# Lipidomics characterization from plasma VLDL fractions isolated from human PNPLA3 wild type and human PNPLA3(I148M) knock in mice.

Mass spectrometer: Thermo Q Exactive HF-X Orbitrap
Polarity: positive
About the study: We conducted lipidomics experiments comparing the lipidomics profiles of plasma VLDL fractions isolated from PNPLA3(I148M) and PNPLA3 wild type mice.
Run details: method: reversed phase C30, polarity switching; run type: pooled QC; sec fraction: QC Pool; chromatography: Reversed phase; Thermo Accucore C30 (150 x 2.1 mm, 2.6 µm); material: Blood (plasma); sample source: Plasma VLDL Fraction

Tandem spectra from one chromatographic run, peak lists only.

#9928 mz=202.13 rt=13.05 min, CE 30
(51.34 : 88)
(56.90 : 93)
(62.27 : 84)
(65.81 : 90)
(66.72 : 75)
(70.98 : 85)
(84.22 : 100)
(88.83 : 95)
(88.94 : 79)
(99.32 : 86)
(101.39 : 86)
(102.15 : 92)
(104.25 : 83)
(172.60 : 95)
(195.58 : 95)

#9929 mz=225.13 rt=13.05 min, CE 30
(50.17 : 44)
(51.01 : 48)
(51.48 : 47)
(61.05 : 57)
(63.43 : 45)
(66.09 : 65)
(66.14 : 46)
(78.98 : 45)
(81.53 : 48)
(84.49 : 43)
(95.55 : 43)
(97.83 : 42)
(114.42 : 51)
(116.72 : 45)
(167.74 : 56)
(196.96 : 48)
(216.09 : 43)
(224.93 : 100)

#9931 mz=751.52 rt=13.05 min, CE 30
(53.00 : 25)
(60.89 : 27)
(62.84 : 25)
(62.91 : 28)
(62.98 : 26)
(63.02 : 25)
(63.07 : 31)
(63.77 : 28)
(68.23 : 25)
(74.12 : 25)
(77.23 : 30)
(77.28 : 29)
(83.62 : 28)
(85.94 : 27)
(89.84 : 34)
(106.93 : 26)
(148.97 : 28)
(154.23 : 34)
(193.82 : 32)
(301.48 : 100)
(301.50 : 35)
(310.32 : 32)
(351.03 : 31)
(522.13 : 29)
(529.76 : 28)

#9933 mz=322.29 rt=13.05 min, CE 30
(50.22 : 41)
(51.34 : 32)
(57.75 : 35)
(62.74 : 37)
(65.40 : 34)
(65.58 : 36)
(71.04 : 38)
(74.43 : 44)
(77.23 : 41)
(82.31 : 34)
(82.43 : 35)
(86.15 : 46)
(104.52 : 40)
(109.44 : 36)
(118.77 : 41)
(155.33 : 38)
(224.85 : 100)
(245.94 : 37)
(285.89 : 43)

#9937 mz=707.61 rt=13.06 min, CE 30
(50.13 : 50)
(55.87 : 60)
(62.36 : 57)
(62.90 : 54)
(73.99 : 64)
(80.79 : 68)
(94.72 : 70)
(154.37 : 55)
(174.58 : 56)
(259.97 : 58)
(274.34 : 59)
(301.48 : 100)
(301.50 : 99)
(375.78 : 66)
(393.99 : 57)
(442.89 : 67)

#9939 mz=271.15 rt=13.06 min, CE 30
(51.73 : 65)
(53.28 : 84)
(58.30 : 76)
(60.48 : 82)
(62.94 : 80)
(65.12 : 71)
(74.08 : 76)
(74.09 : 81)
(80.81 : 86)
(84.36 : 70)
(88.51 : 69)
(111.66 : 69)
(117.16 : 85)
(145.72 : 76)
(175.45 : 84)
(175.46 : 100)

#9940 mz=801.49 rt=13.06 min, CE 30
(62.78 : 27)
(62.79 : 30)
(62.88 : 26)
(62.88 : 34)
(62.90 : 36)
(65.38 : 34)
(65.40 : 35)
(65.43 : 39)
(71.00 : 35)
(73.91 : 32)
(76.12 : 32)
(76.56 : 31)
(77.61 : 37)
(80.74 : 34)
(93.26 : 36)
(101.96 : 31)
(107.25 : 31)
(143.91 : 34)
(224.24 : 100)
(241.95 : 34)
(244.34 : 34)
(297.28 : 34)
(301.49 : 39)
(358.54 : 33)
(722.61 : 35)
(758.34 : 35)

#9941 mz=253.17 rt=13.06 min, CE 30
(54.52 : 36)
(56.45 : 38)
(56.98 : 37)
(57.15 : 33)
(58.76 : 34)
(65.94 : 35)
(66.05 : 34)
(86.11 : 34)
(88.90 : 33)
(91.07 : 34)
(144.90 : 35)
(169.56 : 40)
(186.22 : 37)
(191.26 : 39)
(224.22 : 100)
(224.24 : 50)

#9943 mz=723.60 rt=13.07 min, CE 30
(56.05 : 32)
(56.51 : 33)
(60.96 : 37)
(62.94 : 47)
(62.97 : 37)
(64.28 : 31)
(65.48 : 36)
(69.86 : 38)
(70.96 : 36)
(74.19 : 37)
(77.03 : 40)
(84.59 : 35)
(224.06 : 100)
(233.68 : 32)
(299.31 : 36)
(409.90 : 41)
(428.92 : 45)
(464.05 : 41)
(513.45 : 42)
(575.22 : 40)
(689.44 : 39)

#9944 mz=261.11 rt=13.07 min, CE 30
(50.15 : 28)
(57.61 : 31)
(62.93 : 50)
(62.96 : 33)
(62.97 : 33)
(63.54 : 29)
(63.84 : 29)
(63.87 : 31)
(65.47 : 34)
(65.50 : 29)
(65.55 : 29)
(68.16 : 40)
(68.17 : 39)
(68.21 : 32)
(71.02 : 34)
(71.89 : 30)
(74.10 : 36)
(92.79 : 33)
(101.14 : 35)
(130.88 : 41)
(131.83 : 32)
(156.17 : 34)
(179.43 : 38)
(197.16 : 33)
(214.43 : 30)
(223.24 : 100)
(244.29 : 34)

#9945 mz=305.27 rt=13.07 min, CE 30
(50.06 : 45)
(55.62 : 47)
(59.27 : 50)
(61.56 : 47)
(62.88 : 49)
(65.34 : 50)
(65.42 : 63)
(65.59 : 45)
(74.06 : 45)
(77.12 : 48)
(82.91 : 51)
(84.01 : 49)
(84.86 : 47)
(96.38 : 51)
(173.24 : 46)
(203.98 : 47)
(301.48 : 100)
(301.50 : 86)

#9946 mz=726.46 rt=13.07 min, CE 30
(58.25 : 31)
(65.45 : 35)
(68.09 : 37)
(77.12 : 39)
(81.73 : 36)
(84.42 : 38)
(102.19 : 36)
(108.37 : 37)
(225.25 : 100)
(295.02 : 36)
(329.90 : 36)
(451.00 : 37)
(578.97 : 38)

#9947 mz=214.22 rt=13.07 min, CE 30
(51.71 : 67)
(54.57 : 75)
(58.68 : 79)
(58.68 : 62)
(59.68 : 74)
(60.93 : 84)
(63.38 : 71)
(68.65 : 74)
(68.69 : 69)
(68.72 : 100)
(77.53 : 72)
(84.35 : 71)
(111.98 : 71)
(119.98 : 94)
(120.04 : 71)
(153.91 : 93)
(177.07 : 79)
(207.13 : 82)

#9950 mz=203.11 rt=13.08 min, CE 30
(55.66 : 81)
(57.84 : 80)
(60.54 : 76)
(61.69 : 67)
(62.94 : 84)
(65.48 : 92)
(65.50 : 79)
(66.21 : 83)
(66.57 : 70)
(67.27 : 90)
(69.41 : 81)
(71.02 : 88)
(71.06 : 87)
(73.76 : 89)
(80.82 : 87)
(88.37 : 84)
(102.33 : 100)
(119.61 : 75)
(170.95 : 91)

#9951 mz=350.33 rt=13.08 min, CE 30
(53.36 : 34)
(56.84 : 38)
(62.92 : 37)
(64.48 : 42)
(65.73 : 35)
(68.20 : 44)
(74.13 : 36)
(81.73 : 43)
(100.20 : 38)
(136.31 : 37)
(136.32 : 36)
(153.03 : 35)
(162.63 : 37)
(163.56 : 38)
(222.76 : 100)
(279.64 : 37)

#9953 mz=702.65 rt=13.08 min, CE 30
(50.33 : 56)
(52.60 : 57)
(57.84 : 46)
(58.59 : 60)
(58.64 : 49)
(58.71 : 51)
(66.05 : 71)
(68.69 : 54)
(81.99 : 51)
(126.17 : 55)
(126.18 : 54)
(151.35 : 49)
(151.73 : 65)
(163.56 : 48)
(180.00 : 51)
(254.97 : 50)
(265.53 : 59)
(301.49 : 100)
(443.65 : 73)
(459.74 : 57)
(543.89 : 55)

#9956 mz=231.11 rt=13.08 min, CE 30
(52.57 : 32)
(55.92 : 34)
(64.92 : 30)
(65.37 : 32)
(65.55 : 39)
(65.59 : 32)
(68.21 : 34)
(68.29 : 46)
(68.33 : 32)
(68.38 : 33)
(71.10 : 36)
(71.13 : 37)
(71.45 : 37)
(74.68 : 37)
(77.40 : 37)
(93.44 : 34)
(128.97 : 33)
(132.00 : 35)
(160.83 : 38)
(184.28 : 36)
(220.55 : 37)
(225.35 : 100)

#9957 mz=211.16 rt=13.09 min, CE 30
(52.86 : 76)
(63.07 : 75)
(65.62 : 100)
(68.33 : 67)
(68.36 : 71)
(71.14 : 90)
(71.20 : 95)
(71.87 : 70)
(73.82 : 79)
(74.19 : 80)
(74.26 : 82)
(77.50 : 77)
(77.53 : 81)
(77.56 : 78)
(84.60 : 82)
(104.02 : 72)
(107.92 : 94)
(112.00 : 72)
(113.14 : 71)
(153.93 : 74)
(189.51 : 75)
(192.50 : 75)

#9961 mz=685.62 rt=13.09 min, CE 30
(54.99 : 25)
(62.87 : 28)
(62.90 : 27)
(63.10 : 29)
(65.46 : 36)
(76.02 : 30)
(100.30 : 30)
(141.38 : 34)
(145.92 : 29)
(177.31 : 32)
(239.55 : 35)
(301.49 : 100)
(343.57 : 29)
(402.48 : 32)
(486.39 : 29)
(491.19 : 33)
(546.09 : 28)
(641.47 : 28)

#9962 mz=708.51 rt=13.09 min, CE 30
(51.40 : 30)
(62.87 : 28)
(65.40 : 27)
(68.23 : 31)
(68.27 : 38)
(71.02 : 30)
(77.45 : 38)
(86.71 : 28)
(89.35 : 31)
(97.57 : 32)
(102.47 : 32)
(107.76 : 31)
(110.44 : 29)
(135.07 : 26)
(137.35 : 30)
(143.26 : 28)
(181.50 : 29)
(282.12 : 36)
(301.49 : 100)
(323.95 : 30)
(362.34 : 33)
(379.95 : 37)
(384.87 : 32)

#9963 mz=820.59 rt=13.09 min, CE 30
(57.45 : 37)
(60.03 : 42)
(60.54 : 39)
(62.91 : 52)
(65.36 : 41)
(65.51 : 38)
(66.99 : 35)
(68.13 : 55)
(74.10 : 46)
(74.62 : 37)
(77.35 : 44)
(89.23 : 40)
(99.50 : 38)
(155.38 : 38)
(158.13 : 42)
(201.34 : 43)
(209.12 : 40)
(224.56 : 100)
(224.58 : 79)
(224.74 : 43)
(402.94 : 42)
(449.65 : 52)

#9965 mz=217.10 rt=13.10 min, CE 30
(51.18 : 91)
(53.84 : 85)
(58.75 : 77)
(63.44 : 83)
(63.51 : 71)
(69.72 : 83)
(71.68 : 97)
(77.92 : 91)
(78.07 : 79)
(78.53 : 80)
(144.70 : 91)
(153.51 : 90)
(168.15 : 79)
(173.56 : 86)
(200.45 : 100)

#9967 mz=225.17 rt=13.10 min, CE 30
(51.07 : 66)
(51.36 : 73)
(56.35 : 56)
(57.62 : 72)
(60.98 : 76)
(62.97 : 66)
(67.79 : 100)
(68.14 : 82)
(77.22 : 68)
(77.33 : 88)
(84.42 : 87)
(84.49 : 79)
(87.25 : 83)
(87.47 : 85)
(90.45 : 70)
(90.95 : 78)
(114.31 : 76)
(115.35 : 66)
(146.17 : 72)
(186.45 : 70)

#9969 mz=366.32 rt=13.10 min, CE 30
(58.66 : 18)
(62.33 : 15)
(62.57 : 17)
(62.95 : 15)
(68.22 : 19)
(70.54 : 18)
(71.72 : 18)
(77.32 : 15)
(77.60 : 17)
(80.61 : 20)
(88.47 : 17)
(89.84 : 15)
(127.16 : 17)
(135.31 : 19)
(221.69 : 100)
(231.06 : 18)
(301.49 : 26)

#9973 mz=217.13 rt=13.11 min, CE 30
(54.04 : 88)
(62.93 : 86)
(65.41 : 91)
(68.06 : 100)
(69.67 : 81)
(70.42 : 84)
(73.78 : 82)
(74.10 : 76)
(194.26 : 96)

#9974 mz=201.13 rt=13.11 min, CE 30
(56.21 : 77)
(58.47 : 86)
(60.31 : 89)
(68.30 : 80)
(70.97 : 93)
(79.52 : 87)
(84.45 : 76)
(92.84 : 92)
(97.18 : 84)
(107.61 : 90)
(115.00 : 84)
(118.84 : 80)
(119.88 : 100)
(150.27 : 80)
(194.69 : 83)

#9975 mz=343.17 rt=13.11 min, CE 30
(65.44 : 14)
(65.74 : 15)
(68.36 : 14)
(71.06 : 15)
(71.08 : 22)
(71.15 : 13)
(72.42 : 15)
(74.02 : 13)
(77.04 : 14)
(88.43 : 12)
(88.64 : 12)
(90.15 : 14)
(90.55 : 15)
(92.18 : 13)
(134.52 : 14)
(163.30 : 14)
(221.10 : 100)
(232.73 : 13)
(233.26 : 15)
(280.99 : 13)
(301.48 : 16)
(301.49 : 30)

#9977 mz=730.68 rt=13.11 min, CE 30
(54.10 : 50)
(58.31 : 47)
(60.97 : 56)
(61.03 : 47)
(63.41 : 51)
(65.99 : 47)
(68.69 : 49)
(71.41 : 57)
(71.42 : 47)
(77.82 : 50)
(84.87 : 47)
(107.97 : 46)
(115.25 : 45)
(131.12 : 46)
(133.46 : 47)
(146.13 : 47)
(177.54 : 45)
(194.69 : 46)
(209.42 : 51)
(212.96 : 49)
(214.19 : 55)
(220.13 : 46)
(243.91 : 49)
(301.48 : 79)
(301.50 : 100)
(380.54 : 49)
(396.77 : 50)
(441.26 : 50)

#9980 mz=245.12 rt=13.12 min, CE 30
(51.71 : 36)
(56.39 : 39)
(60.18 : 35)
(61.91 : 37)
(65.47 : 44)
(68.16 : 47)
(68.23 : 43)
(84.62 : 35)
(103.14 : 38)
(107.42 : 37)
(112.12 : 38)
(132.69 : 42)
(140.54 : 47)
(154.14 : 36)
(157.62 : 42)
(198.29 : 42)
(224.94 : 100)
(242.27 : 38)
(242.52 : 43)

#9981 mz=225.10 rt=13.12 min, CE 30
(50.10 : 65)
(51.24 : 63)
(51.29 : 60)
(52.02 : 60)
(58.87 : 67)
(60.50 : 61)
(65.79 : 66)
(68.13 : 100)
(70.98 : 70)
(77.33 : 72)
(77.92 : 72)
(80.78 : 81)
(115.25 : 68)
(122.41 : 65)
(126.62 : 68)
(128.02 : 71)
(128.59 : 79)
(148.54 : 79)
(151.80 : 67)
(181.70 : 68)

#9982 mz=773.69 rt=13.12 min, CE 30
(55.52 : 37)
(62.79 : 35)
(62.86 : 37)
(65.40 : 52)
(65.50 : 40)
(68.09 : 41)
(68.16 : 44)
(68.18 : 48)
(68.18 : 46)
(70.97 : 55)
(71.05 : 46)
(77.40 : 42)
(79.45 : 36)
(80.84 : 40)
(89.75 : 43)
(112.58 : 36)
(114.49 : 41)
(120.02 : 46)
(147.23 : 38)
(222.91 : 100)
(226.61 : 40)
(297.27 : 39)

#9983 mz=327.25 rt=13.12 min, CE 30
(51.46 : 40)
(52.75 : 47)
(56.36 : 41)
(56.55 : 42)
(66.05 : 44)
(68.67 : 43)
(71.60 : 48)
(71.63 : 43)
(78.02 : 42)
(78.05 : 37)
(85.31 : 54)
(85.35 : 37)
(91.62 : 37)
(100.84 : 39)
(102.09 : 45)
(198.37 : 40)
(222.89 : 100)
(222.90 : 99)
(257.94 : 44)
(301.48 : 57)

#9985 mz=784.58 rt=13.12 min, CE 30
(57.84 : 48)
(60.05 : 48)
(63.03 : 47)
(65.53 : 44)
(65.58 : 43)
(71.00 : 46)
(81.33 : 49)
(93.25 : 48)
(112.88 : 53)
(116.16 : 55)
(130.23 : 48)
(223.94 : 100)
(245.19 : 48)
(307.67 : 58)
(310.70 : 54)
(346.49 : 53)
(454.02 : 52)
(628.05 : 57)
(714.79 : 61)

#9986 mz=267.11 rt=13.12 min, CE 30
(51.81 : 32)
(53.14 : 31)
(53.14 : 35)
(53.63 : 30)
(54.66 : 33)
(58.34 : 31)
(65.36 : 34)
(65.54 : 33)
(68.17 : 41)
(92.61 : 32)
(98.03 : 39)
(101.99 : 35)
(106.93 : 38)
(113.04 : 35)
(113.35 : 35)
(144.29 : 34)
(180.12 : 34)
(190.88 : 42)
(224.23 : 37)
(224.24 : 100)

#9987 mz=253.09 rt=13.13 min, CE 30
(50.21 : 49)
(50.55 : 59)
(55.78 : 49)
(62.82 : 67)
(62.86 : 82)
(62.90 : 71)
(62.92 : 75)
(62.93 : 55)
(62.96 : 59)
(65.42 : 54)
(65.47 : 100)
(66.81 : 55)
(68.17 : 64)
(70.98 : 81)
(89.87 : 63)
(141.94 : 58)
(161.35 : 59)
(163.96 : 60)

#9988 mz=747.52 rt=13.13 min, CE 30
(52.97 : 23)
(56.03 : 26)
(57.01 : 23)
(57.22 : 24)
(58.23 : 26)
(60.44 : 28)
(60.50 : 27)
(60.84 : 25)
(62.89 : 28)
(65.38 : 26)
(65.40 : 23)
(65.41 : 25)
(68.15 : 32)
(74.05 : 35)
(89.62 : 27)
(101.94 : 30)
(131.13 : 30)
(135.27 : 27)
(175.13 : 30)
(211.24 : 28)
(301.49 : 100)
(415.36 : 34)
(455.76 : 29)
(455.88 : 32)

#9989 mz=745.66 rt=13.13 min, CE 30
(56.60 : 36)
(58.68 : 45)
(58.73 : 34)
(60.90 : 30)
(61.85 : 27)
(63.40 : 28)
(63.40 : 31)
(63.46 : 32)
(63.50 : 31)
(65.98 : 27)
(77.97 : 31)
(78.04 : 31)
(108.45 : 33)
(111.54 : 31)
(127.25 : 29)
(127.80 : 31)
(130.08 : 31)
(151.83 : 33)
(173.30 : 28)
(184.22 : 31)
(223.42 : 34)
(276.25 : 28)
(301.49 : 100)
(375.57 : 36)
(507.51 : 31)
(528.15 : 35)
(604.45 : 35)
(728.74 : 31)

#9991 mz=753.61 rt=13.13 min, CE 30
(58.42 : 28)
(63.13 : 25)
(65.63 : 37)
(65.74 : 31)
(67.00 : 30)
(67.91 : 31)
(68.38 : 38)
(71.40 : 33)
(74.42 : 34)
(76.19 : 30)
(81.22 : 34)
(90.18 : 32)
(92.40 : 27)
(93.41 : 29)
(184.07 : 54)
(201.92 : 31)
(268.85 : 28)
(301.49 : 100)
(302.70 : 33)
(412.27 : 34)
(539.76 : 35)
(548.49 : 39)
(597.36 : 41)

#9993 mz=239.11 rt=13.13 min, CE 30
(50.50 : 70)
(52.98 : 66)
(63.00 : 79)
(63.01 : 100)
(66.01 : 64)
(68.11 : 70)
(68.32 : 63)
(69.49 : 76)
(70.04 : 68)
(71.12 : 69)
(77.41 : 80)
(77.53 : 79)
(84.74 : 68)
(139.32 : 70)
(154.39 : 75)
(190.65 : 75)
(230.92 : 84)

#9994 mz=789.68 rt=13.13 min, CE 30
(56.34 : 45)
(57.70 : 56)
(62.97 : 51)
(65.50 : 55)
(65.56 : 51)
(68.24 : 51)
(68.32 : 53)
(68.33 : 72)
(71.00 : 53)
(71.11 : 71)
(71.14 : 46)
(71.26 : 58)
(72.02 : 51)
(72.33 : 57)
(92.90 : 47)
(118.75 : 57)
(126.47 : 47)
(177.88 : 53)
(181.91 : 49)
(217.83 : 55)
(276.14 : 55)
(289.23 : 53)
(301.49 : 100)
(352.56 : 53)
(421.64 : 50)
(604.36 : 69)
(725.34 : 63)

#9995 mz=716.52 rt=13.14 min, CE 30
(52.43 : 33)
(55.74 : 27)
(56.16 : 35)
(62.31 : 28)
(63.59 : 39)
(63.60 : 39)
(66.06 : 33)
(66.11 : 28)
(74.91 : 33)
(77.82 : 29)
(93.23 : 29)
(130.85 : 30)
(134.72 : 35)
(257.15 : 32)
(270.45 : 33)
(301.49 : 100)
(365.79 : 37)
(378.33 : 27)
(408.45 : 39)
(475.98 : 40)
(478.89 : 41)
(613.31 : 36)
(622.57 : 42)

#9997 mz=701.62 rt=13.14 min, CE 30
(53.62 : 43)
(55.76 : 55)
(55.82 : 47)
(56.01 : 41)
(57.05 : 37)
(62.99 : 39)
(63.04 : 44)
(65.49 : 45)
(65.51 : 45)
(71.11 : 47)
(73.67 : 44)
(84.60 : 42)
(89.06 : 51)
(92.45 : 43)
(102.09 : 46)
(152.27 : 44)
(201.26 : 42)
(234.30 : 43)
(256.54 : 47)
(259.49 : 47)
(278.70 : 46)
(301.48 : 100)
(301.50 : 55)
(352.96 : 48)
(365.47 : 46)

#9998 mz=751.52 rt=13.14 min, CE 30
(58.35 : 35)
(62.35 : 34)
(65.51 : 39)
(65.53 : 39)
(65.63 : 30)
(68.21 : 33)
(68.24 : 46)
(68.26 : 34)
(74.17 : 41)
(74.54 : 37)
(98.29 : 32)
(131.39 : 31)
(137.95 : 27)
(212.88 : 34)
(248.76 : 34)
(255.17 : 37)
(258.20 : 36)
(284.41 : 38)
(294.45 : 37)
(301.48 : 100)
(305.11 : 33)
(329.61 : 31)
(369.81 : 31)
(569.28 : 37)
(646.99 : 36)
(739.69 : 36)

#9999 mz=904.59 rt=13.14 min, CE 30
(62.85 : 35)
(62.93 : 33)
(65.37 : 40)
(65.48 : 34)
(68.18 : 35)
(74.10 : 34)
(77.35 : 40)
(86.23 : 37)
(95.80 : 39)
(105.29 : 37)
(105.69 : 36)
(110.08 : 36)
(115.25 : 36)
(118.59 : 41)
(140.35 : 36)
(225.41 : 100)
(230.03 : 41)
(246.03 : 34)
(301.49 : 45)
(308.64 : 43)
(327.61 : 37)
(422.46 : 37)
(432.84 : 35)
(455.07 : 36)
(481.16 : 36)
(545.64 : 35)
(646.67 : 36)
(752.52 : 37)

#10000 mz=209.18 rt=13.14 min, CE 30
(62.97 : 91)
(68.07 : 100)
(68.41 : 92)
(77.26 : 91)
(81.62 : 84)
(85.01 : 82)
(88.31 : 93)
(91.06 : 78)
(97.80 : 78)
(111.60 : 87)
(148.71 : 80)
(162.15 : 98)
(202.14 : 90)

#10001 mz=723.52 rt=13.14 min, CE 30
(50.85 : 48)
(52.42 : 50)
(52.83 : 52)
(56.64 : 54)
(57.07 : 51)
(59.54 : 45)
(62.54 : 52)
(63.37 : 57)
(64.75 : 53)
(69.81 : 46)
(71.55 : 46)
(113.34 : 47)
(123.52 : 52)
(186.65 : 64)
(301.48 : 100)
(301.50 : 97)
(307.49 : 47)
(324.99 : 53)
(433.17 : 56)
(441.54 : 55)
(543.57 : 59)

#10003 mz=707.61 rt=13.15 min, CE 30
(60.53 : 32)
(62.73 : 34)
(62.93 : 50)
(62.95 : 53)
(65.47 : 43)
(65.49 : 43)
(65.56 : 33)
(68.14 : 45)
(68.14 : 43)
(71.04 : 38)
(73.27 : 37)
(74.06 : 36)
(74.09 : 35)
(90.80 : 33)
(97.41 : 36)
(108.80 : 38)
(147.29 : 37)
(165.23 : 46)
(241.66 : 39)
(259.32 : 34)
(301.48 : 100)
(335.42 : 37)
(343.95 : 38)
(606.39 : 38)
(642.89 : 36)

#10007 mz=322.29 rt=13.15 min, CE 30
(52.75 : 47)
(58.13 : 49)
(58.80 : 47)
(69.66 : 48)
(77.97 : 76)
(79.05 : 52)
(82.15 : 50)
(88.26 : 53)
(89.79 : 55)
(104.09 : 54)
(134.91 : 51)
(222.96 : 86)
(222.97 : 100)
(242.52 : 54)
(301.49 : 70)

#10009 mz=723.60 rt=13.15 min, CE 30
(51.00 : 31)
(55.16 : 34)
(60.97 : 36)
(62.93 : 32)
(65.48 : 45)
(65.49 : 39)
(65.57 : 44)
(71.13 : 36)
(79.30 : 33)
(79.73 : 41)
(97.65 : 37)
(101.86 : 41)
(102.26 : 39)
(107.77 : 34)
(110.90 : 35)
(129.38 : 38)
(154.16 : 36)
(174.72 : 45)
(177.87 : 47)
(232.39 : 37)
(234.82 : 35)
(272.41 : 34)
(280.73 : 32)
(301.48 : 100)
(340.60 : 36)
(575.99 : 42)

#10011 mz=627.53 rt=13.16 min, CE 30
(51.66 : 25)
(56.70 : 27)
(57.07 : 29)
(63.01 : 27)
(65.59 : 34)
(67.99 : 25)
(68.70 : 27)
(80.85 : 29)
(89.49 : 25)
(92.75 : 26)
(115.25 : 29)
(141.49 : 28)
(150.31 : 32)
(161.46 : 27)
(201.53 : 25)
(202.57 : 28)
(262.89 : 24)
(300.05 : 29)
(301.49 : 100)
(374.25 : 25)
(399.56 : 27)
(517.44 : 29)
(587.07 : 28)

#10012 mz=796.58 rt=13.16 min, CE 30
(65.51 : 28)
(65.51 : 29)
(66.67 : 26)
(68.20 : 29)
(71.11 : 32)
(73.18 : 25)
(74.17 : 28)
(75.63 : 26)
(86.23 : 29)
(112.60 : 34)
(220.28 : 36)
(266.34 : 30)
(266.36 : 27)
(267.21 : 29)
(301.48 : 100)
(340.90 : 33)
(466.93 : 29)
(658.46 : 33)
